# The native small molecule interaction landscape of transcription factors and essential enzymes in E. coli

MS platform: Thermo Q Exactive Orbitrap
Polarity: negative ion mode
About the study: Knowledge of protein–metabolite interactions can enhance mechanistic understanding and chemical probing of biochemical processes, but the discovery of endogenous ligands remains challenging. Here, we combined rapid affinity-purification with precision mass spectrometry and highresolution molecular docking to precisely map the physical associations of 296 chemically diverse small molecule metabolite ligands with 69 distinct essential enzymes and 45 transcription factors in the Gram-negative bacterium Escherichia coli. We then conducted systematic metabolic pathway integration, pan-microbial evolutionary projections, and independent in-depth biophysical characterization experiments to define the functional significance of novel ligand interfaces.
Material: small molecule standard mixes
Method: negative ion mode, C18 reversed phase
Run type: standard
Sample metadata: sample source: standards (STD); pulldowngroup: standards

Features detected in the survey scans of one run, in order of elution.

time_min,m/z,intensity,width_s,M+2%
8.26,718.785,9.5e4,17,-
8.26,467.286,8.9e4,14,-
8.27,465.430,1.1e5,34,-
8.27,505.265,9.2e4,9,-
8.27,449.239,9.0e4,14,-
8.27,358.945,8.2e4,9,-
8.29,375.959,1.0e5,7,-
8.32,808.767,9.8e4,13,-
8.32,526.908,9.0e4,12,-
8.35,437.436,1.0e5,9,-
8.35,347.171,9.5e4,14,-
8.35,299.259,8.9e4,13,-
8.35,538.885,8.0e4,8,-
8.38,157.122,1.2e5,49,-
8.38,528.918,1.0e5,107,-
8.39,381.373,1.0e5,21,-
8.41,344.906,8.8e4,11,-
8.44,844.559,1.0e5,19,-
8.44,234.980,8.6e4,9,-
8.46,238.921,8.3e4,4,-
8.47,341.196,1.0e5,56,-
8.49,820.785,1.1e5,9,-
8.49,845.556,1.1e5,24,-
8.52,453.394,1.0e5,5,-
8.52,804.806,9.7e4,29,-
8.52,778.541,9.3e4,9,-
8.52,396.902,8.8e4,7,-
8.53,155.070,9.6e4,11,-
8.53,231.985,9.4e4,28,-
8.53,832.820,8.7e4,9,-
8.55,751.798,1.1e5,75,-
8.55,410.932,1.0e5,11,-
8.55,878.755,1.0e5,8,-
8.55,406.929,1.0e5,8,-
8.56,552.865,1.2e5,6,-
8.59,767.561,1.1e5,14,-
8.59,688.880,1.1e5,5,-
8.59,158.924,8.8e4,9,-
8.59,375.959,8.8e4,8,-
8.61,538.886,1.1e5,9,-
